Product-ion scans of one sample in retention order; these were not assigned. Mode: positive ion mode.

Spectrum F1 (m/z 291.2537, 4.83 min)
strong (>30%): 259.0106
medium (5-30%): 260.0219 273.0182
weak (<5%): 274.0164

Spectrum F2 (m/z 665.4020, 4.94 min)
strong (>30%): 374.1407
medium (5-30%): 242.0355 274.0319 342.1237 375.1598 633.1602 647.1822
weak (<5%): 225.0492 343.1445 376.1081 551.2457 605.7841 607.2761 620.0262 630.1039 634.1707 646.2475 647.9869 648.2080

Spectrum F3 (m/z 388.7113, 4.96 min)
strong (>30%): 242.0701 274.0744 347.0161 356.1256 371.0408
medium (5-30%): 243.0434 245.0048 256.0866 263.0251 275.0980 348.0184 348.9697 353.0229 357.1050 370.1949 372.0320
weak (<5%): 219.0641 297.1154 329.0691 343.0867 353.9604 369.1601

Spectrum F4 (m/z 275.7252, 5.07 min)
strong (>30%): 243.0145 247.0675 257.0353
medium (5-30%): 244.0461 248.0871 258.0572
weak (<5%): 201.0843 218.0847 228.0449 229.0150 231.0514 240.0765 242.0022 246.0243 256.0710

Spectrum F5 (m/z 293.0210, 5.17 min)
strong (>30%): 247.0473 275.0133
medium (5-30%): 233.0401 259.0209
weak (<5%): 248.0478 257.0634 260.0612 273.0533 274.0640

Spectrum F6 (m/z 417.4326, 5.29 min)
strong (>30%): 224.8124 226.8348 242.8183 244.8146
medium (5-30%): 166.9671 189.8899 225.8525 243.9548 245.9292 275.0110 297.0233 376.8371 387.0435 388.1080 398.1518 399.1185 401.0986
weak (<5%): 148.8965 184.8088 191.9051 265.7228 400.1837

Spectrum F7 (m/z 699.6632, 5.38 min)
strong (>30%): 679.8627 681.0422 681.8480
medium (5-30%): 407.0821 585.9276 634.9656 637.0421 638.0739 648.0000 651.9797 653.0120 662.2710 663.1599 664.1423 665.9905 667.1771 668.0672 680.2213 681.4215 682.2785 682.8086 683.2177

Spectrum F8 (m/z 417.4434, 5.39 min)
strong (>30%): 224.8458 242.8114 399.1452
medium (5-30%): 166.9819 189.8276 197.1020 226.8295 229.8862 233.0696 263.0276 265.8888 271.1342 275.0897 371.1375 372.0579 376.8552 381.0140 387.1203 388.0951 398.1192 400.1032 401.1121

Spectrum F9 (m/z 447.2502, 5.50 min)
strong (>30%): 209.1322 237.1409
medium (5-30%): 181.1207 210.1555 238.1268 265.1022 411.1603 429.1779
weak (<5%): 266.0610 412.0802 430.0048

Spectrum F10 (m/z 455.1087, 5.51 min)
strong (>30%): 315.0255
medium (5-30%): 287.0510 316.0143 333.0278 437.0146 438.0327
weak (<5%): 288.0613 289.0063 307.0189 317.0668 333.9803 436.1265

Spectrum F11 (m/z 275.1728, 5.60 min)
strong (>30%): 243.0187
medium (5-30%): 244.0079 257.0226
weak (<5%): 201.0503 240.8898 242.0360 245.0007 245.9199 246.9830 255.9691 258.0052

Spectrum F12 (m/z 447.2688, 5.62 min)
strong (>30%): 237.0845 428.0818 429.1719
medium (5-30%): 209.1439 210.1731 238.1386 265.1204 275.0449 276.0434 332.9565 386.0031 389.9707 401.0490 402.0608 403.0685 403.6790 406.0031 411.0795 416.0594 417.9581 430.0689 431.1175

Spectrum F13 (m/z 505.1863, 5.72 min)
strong (>30%): 267.1323 295.0826 323.0775
medium (5-30%): 296.1327 318.0403 324.0682 358.0899 359.0566 377.9807 380.0027 444.1489 469.1276 470.1534 486.1169 487.1628 488.1440
weak (<5%): 318.9465 327.3024 462.1861 485.4930 489.0805 494.6056

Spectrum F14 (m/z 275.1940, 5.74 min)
strong (>30%): 243.0313
medium (5-30%): 226.9947 230.0945 244.0475 247.0115 257.0381
weak (<5%): 214.9614 229.0511 231.1544 245.0395 255.1404 256.1442

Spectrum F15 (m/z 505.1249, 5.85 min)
strong (>30%): 378.0133 486.1004 487.1859
medium (5-30%): 200.9589 267.1381 295.1237 318.0042 343.0723 358.0652 360.1846 367.1547 378.9881 380.0259 398.1140 399.1034 418.0515 459.1788 460.1311 471.1078 477.1730 485.1241 488.1569

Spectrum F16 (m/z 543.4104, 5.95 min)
strong (>30%): 398.0913
medium (5-30%): 253.0211 338.1029 399.0963 483.1774
weak (<5%): 168.0585 192.9586 339.0791

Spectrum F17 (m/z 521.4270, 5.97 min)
strong (>30%): 503.1075
medium (5-30%): 358.1068 504.1270
weak (<5%): 359.1697 376.1092 443.1458 444.1859

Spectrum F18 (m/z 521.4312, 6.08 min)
strong (>30%): 503.1142
medium (5-30%): 358.1099 502.0685 504.1082 505.1027
weak (<5%): 359.1798 443.2418 475.1297 479.0124

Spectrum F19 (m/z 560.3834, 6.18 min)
strong (>30%): 195.1290 223.1145 524.1542 542.1916 543.2138
medium (5-30%): 224.1798 251.0482 525.1761 541.1711
weak (<5%): 196.1385 252.0620 415.1137 496.2022 497.2249 513.1738 544.1113

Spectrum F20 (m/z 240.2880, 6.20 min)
strong (>30%): 147.1154 155.1502 178.1158 178.9905 181.0842 181.9951 192.0129 197.0634 208.0843 209.0533 210.0345 220.0771 221.1295 225.0842 235.0563

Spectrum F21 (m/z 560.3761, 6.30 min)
strong (>30%): 223.1002 524.2089 542.1702 543.2041
medium (5-30%): 195.0797 196.1142 224.2005 251.0749 499.9604 515.1405 525.1827 541.1437 543.9933
weak (<5%): 275.0668 433.1613 484.1517 497.1740 501.0422 513.9642 517.0924 533.2715 544.2440

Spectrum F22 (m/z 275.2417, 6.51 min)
strong (>30%): 243.0142
medium (5-30%): 244.0195 257.0942
weak (<5%): 231.0211 257.9946

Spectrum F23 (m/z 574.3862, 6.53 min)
strong (>30%): 209.0948 237.1581 265.1190 556.1929 557.2006
medium (5-30%): 238.1164 275.0070 428.1946 513.1151 513.9091 526.0444 529.0864 530.1481 538.1676 539.1115 542.0912 543.9813 554.5962 555.1747 558.1127 559.0811 565.3699

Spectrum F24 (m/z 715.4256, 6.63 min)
strong (>30%): 340.1070
medium (5-30%): 239.9956 341.0922 423.0525 547.0945 671.9357 677.2281 677.9986 679.1945 695.1736 696.0600 697.0726 697.9814
weak (<5%): 549.1398 589.0437 646.9199 680.2218 685.0869 687.9305 688.2076 696.2947 696.6938

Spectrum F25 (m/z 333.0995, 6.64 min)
strong (>30%): 288.9988 305.0389 314.9973
medium (5-30%): 273.0102 286.1274 287.0602 290.0464 290.9623 295.1754 303.9595 306.0127 313.1973 314.2099 316.0264
weak (<5%): 149.0023 196.0299 219.0151 220.0231 263.0323 267.2384 291.9553 296.9969

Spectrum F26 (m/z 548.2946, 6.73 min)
strong (>30%): 275.0637 420.0486
medium (5-30%): 243.0338 276.0414 359.9915 421.0252 421.9902
weak (<5%): 232.9012 243.9888 257.0866 274.0527 294.9205 362.0705 423.0076 460.0367 529.0610 531.0300

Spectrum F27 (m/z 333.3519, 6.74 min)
strong (>30%): 288.9672 305.0146 314.1468 315.0525
medium (5-30%): 140.0229 231.0982 245.1162 248.1158 286.9113 288.1629 289.9126 290.8908 296.1374 297.1406 301.9903 302.1465 305.1750 306.0748 313.0825 315.3930 315.9600 317.0549

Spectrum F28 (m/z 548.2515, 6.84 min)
strong (>30%): 420.0530 422.0317
medium (5-30%): 232.9704 275.0504 292.9791 294.9290 360.0247 362.0117 421.0513 423.0324 460.0359 531.1047
weak (<5%): 234.9514 276.0316 332.9987 361.0229 363.0169 461.0702 462.0974 528.0133 528.9800 529.3191

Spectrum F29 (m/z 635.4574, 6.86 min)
strong (>30%): 604.0228 605.0375 616.1198 617.1334 618.1342 619.0602
medium (5-30%): 275.0929 297.0170 475.1937 542.1054 574.1189 575.0805 576.9990 583.9899 589.1497 591.0240 598.1454 599.1338 600.1357 601.1122 602.0465 603.1324

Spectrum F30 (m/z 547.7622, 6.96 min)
strong (>30%): 275.0605 420.0166 422.0319
medium (5-30%): 232.9425 243.0342 276.0550 292.9400 359.9926 361.9993 421.0156 460.0551 531.0845
weak (<5%): 234.9060 243.9995 257.0674 274.1011 294.9758 299.9843 360.9471 462.0304

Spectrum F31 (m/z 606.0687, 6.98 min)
strong (>30%): 586.0526 587.1288 588.0422 589.1236
medium (5-30%): 333.0201 389.0219 461.8816 543.0759 554.0012 555.0006 555.9741 557.0518 559.2222 569.0387 570.0787 571.1096 571.9600 573.0279 574.0417 574.9991 576.0677 586.3954

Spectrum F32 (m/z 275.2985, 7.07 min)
strong (>30%): 242.9883
medium (5-30%): 243.9540 245.0074 255.1345 257.0204
weak (<5%): 187.1489 205.0774 217.0305 227.0694 231.0134 239.1702 247.0289 263.9601 273.0851

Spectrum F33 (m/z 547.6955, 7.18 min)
strong (>30%): 420.0316 422.0055
medium (5-30%): 232.9176 292.9822 360.0225 362.0289 420.9855 460.0151
weak (<5%): 234.9274 274.9629 461.9885 529.1396 531.1135

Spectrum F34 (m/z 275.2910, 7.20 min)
strong (>30%): 243.0058
medium (5-30%): 244.0315 245.0945 256.9928
weak (<5%): 162.0220 177.0851 197.9593 216.9449 255.1742 257.9285 258.1454

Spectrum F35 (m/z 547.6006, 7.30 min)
strong (>30%): 420.0194 421.9842
medium (5-30%): 232.9177 275.0613 292.9729 360.0385 362.0152 421.0149 460.0813 461.0818 462.0462
weak (<5%): 234.9125 272.9402 294.9246 361.0137 487.1441 528.0797 530.1085 531.0610

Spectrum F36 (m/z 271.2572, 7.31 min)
strong (>30%): 187.2346 251.1550 252.1360 254.1758
medium (5-30%): 130.1092 143.0168 163.0817 174.0846 175.1155 185.1635 204.0841 209.0422 211.1507 215.0303 222.9870 228.0894 228.8669 229.1203 233.0949 242.9300 243.1078 253.0790

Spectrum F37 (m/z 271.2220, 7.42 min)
strong (>30%): 227.1868 251.1224 253.0288 254.0219
medium (5-30%): 125.0844 140.0844 185.0729 197.0084 208.0528 210.9466 213.1586 222.9758 225.0230 229.0272 233.1326 235.2240 241.0761 243.0646 248.9138 254.9925 257.1101 263.0305

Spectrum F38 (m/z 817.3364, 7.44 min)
strong (>30%): 370.1283 398.1219 442.0890 515.1951 672.1683 799.2542
medium (5-30%): 297.0298 310.1500 497.1078 516.1780 543.1762 673.1696 674.1756 757.2155 779.3754 786.2710 796.1716 797.2042 797.4569 797.9476 798.4084 800.1360

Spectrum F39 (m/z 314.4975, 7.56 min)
strong (>30%): 250.1853 268.1859 296.2280 297.1287
medium (5-30%): 135.1043 233.2097 251.1788 252.2799 269.2245
weak (<5%): 109.1314 114.0174 140.0898 156.1114 237.1154 239.0644 253.1371 255.0583 261.2910 267.3330 286.1303 287.1333 295.0569

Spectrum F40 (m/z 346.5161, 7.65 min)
strong (>30%): 328.2634
medium (5-30%): 282.3050 310.2547 311.2713 329.2438

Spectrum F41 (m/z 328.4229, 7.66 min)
strong (>30%): 264.2003 282.2932 310.2606
medium (5-30%): 265.2882 283.2113 311.1870
weak (<5%): 247.1260 253.9594 292.0530 311.3090

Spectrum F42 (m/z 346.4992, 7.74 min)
strong (>30%): 328.2757
medium (5-30%): 282.2566 310.2724 329.2570
weak (<5%): 264.2473 311.2794 327.2124

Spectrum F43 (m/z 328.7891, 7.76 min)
strong (>30%): 266.2203 282.2814 284.2488 310.1553 312.2208
medium (5-30%): 205.0575 241.1691 247.1993 264.2689 283.2809 310.3115 311.2107
weak (<5%): 151.1330 250.0949 265.2032 267.1715 268.0789 277.2724 280.0684 285.2733 287.0092 294.2366

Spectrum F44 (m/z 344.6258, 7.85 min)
strong (>30%): 280.2692 298.2878 326.2464
medium (5-30%): 241.1635 281.2345 282.2543 299.2305 327.2367
weak (<5%): 195.1430 242.1856 245.1618 291.2123 308.2211 309.2281 328.1924

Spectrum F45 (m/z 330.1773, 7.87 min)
strong (>30%): 282.2380 284.2262 310.2740
medium (5-30%): 237.0286 264.2424 266.1997 274.0531 283.2513 285.3194 303.0294 311.1272 312.1995 313.1263
weak (<5%): 203.1155 217.0283 229.2751 250.2270 251.0528 267.2028 293.2078 297.0535 311.3274

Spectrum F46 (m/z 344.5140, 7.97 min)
strong (>30%): 240.2146 280.2769 298.2348 326.2675
medium (5-30%): 241.2236 281.1831 282.2997 299.2593 327.2255
weak (<5%): 291.2078 308.2223 309.2746

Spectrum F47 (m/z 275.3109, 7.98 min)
strong (>30%): 243.0168
medium (5-30%): 243.9990 256.2346 257.0352
weak (<5%): 224.9447 239.0882 258.0159

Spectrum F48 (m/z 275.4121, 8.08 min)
strong (>30%): 243.0168
medium (5-30%): 244.1224 256.2289 257.0902
weak (<5%): 102.0761 215.1695 216.1516 229.0800 243.9045 246.1396 255.1379 258.0971 261.0421

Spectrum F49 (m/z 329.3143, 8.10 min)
strong (>30%): 264.1847 281.2820 309.1999 310.1677 311.1517 312.2797
medium (5-30%): 149.1503 235.0807 266.2978 268.2205 269.1787 273.1041 282.2448 283.1186 291.1270 293.1218 294.1859 300.2062 301.0108 310.8875 319.1374 323.6805

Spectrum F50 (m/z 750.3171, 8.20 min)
strong (>30%): 673.9891 674.9603 691.9642 692.9885 719.9800 720.9847
medium (5-30%): 390.9420 622.9718 645.0048 646.9952 647.9899 648.9289 657.0145 660.8908 661.9869 673.0219 679.0410 689.9484 690.9607 702.9586 717.9349 721.9626

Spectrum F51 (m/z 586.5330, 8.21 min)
strong (>30%): 332.0900 568.2695 569.2708
medium (5-30%): 228.0375 286.0246 314.0779 333.0664 567.2281 570.2872
weak (<5%): 229.0468 254.0778 268.0557 288.1321 297.0275 300.0480 316.0161 334.0743 451.0243 524.0812 536.2565 550.2488 568.8082

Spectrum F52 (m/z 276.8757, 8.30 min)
strong (>30%): 207.1243 217.1942 241.1504 259.1694
medium (5-30%): 119.1325 121.1278 123.1506 133.1551 135.1383 147.1218 149.1322 161.1602 163.1729 171.1171 175.1345 185.1384 189.1117 193.0838 195.0968 199.1054 221.0955 231.1909

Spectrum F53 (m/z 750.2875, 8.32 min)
strong (>30%): 730.2834 731.1948 732.2208
medium (5-30%): 275.0754 374.1082 436.0964 437.1602 589.0847 606.2203 712.2604 713.1559 713.3551 714.2438 733.3202
weak (<5%): 335.2210 438.1049 474.0598 650.1075 696.2709 715.1639 715.3596 717.2543

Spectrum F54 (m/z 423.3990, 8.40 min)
strong (>30%): 295.1121 351.0999 369.0990
medium (5-30%): 173.0528 223.0754 223.9587 241.9905 271.9595 277.0363 277.3402 280.0555 297.1156 326.1517 343.0851 363.0839 364.9593 370.0753 378.0530 387.1470 404.2809 405.3969 407.1659

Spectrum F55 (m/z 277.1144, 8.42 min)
strong (>30%): 207.0849 217.1843 241.1648 243.0082 259.1248
medium (5-30%): 135.0883 147.0573 149.0703 159.1226 161.1198 163.1428 171.0747 175.0723 177.1360 185.0853 189.1390 193.0547 199.1375 221.1375 231.2111 244.0419 257.1239

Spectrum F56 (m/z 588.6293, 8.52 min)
strong (>30%): 332.0569 570.2831
medium (5-30%): 228.0510 254.0327 286.0802 287.0536 333.1036 571.2959
weak (<5%): 184.0196 254.9957 268.0330 287.9884 300.0403 314.0559 334.1262 526.2722 572.2688

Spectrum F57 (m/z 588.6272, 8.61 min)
strong (>30%): 332.0545 570.3181
medium (5-30%): 228.0633 286.0867 333.0559 571.3005 572.2700
weak (<5%): 228.9931 253.9881 268.1159 287.0866 288.1126 314.0961 334.0828 526.3518

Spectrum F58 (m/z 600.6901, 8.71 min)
strong (>30%): 346.0766
medium (5-30%): 274.0702 302.0999 347.0569 584.2757
weak (<5%): 242.0211 255.0127 256.0917 270.0743 275.0647 296.0781 348.0939

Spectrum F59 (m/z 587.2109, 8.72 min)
strong (>30%): 332.0911
medium (5-30%): 228.0322 254.0345 286.0812 314.1052 333.0510 524.3114
weak (<5%): 268.0746 287.0562 288.1253 300.0776 334.0798 525.2530 554.3407 568.2553

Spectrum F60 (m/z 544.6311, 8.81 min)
strong (>30%): 242.0537 274.0676 494.3127 526.3483
medium (5-30%): 243.0553 256.0681 275.1143 495.2943 512.3064 527.3199 528.3463
weak (<5%): 214.0457 225.0271 241.0214 496.3839 508.4119 513.2881

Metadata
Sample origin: Fungi
Instrument: amaZon X
Preparation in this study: Crude extracts of fungal strains in pure culture analysed by UPLC-ESI-MS/MS on an amaZon X ion trap.
Method: UPLC-ESI-MS/MS, amaZon X
Setting: root endosphere isolate
Material: crude extract of pure fungal culture
Project: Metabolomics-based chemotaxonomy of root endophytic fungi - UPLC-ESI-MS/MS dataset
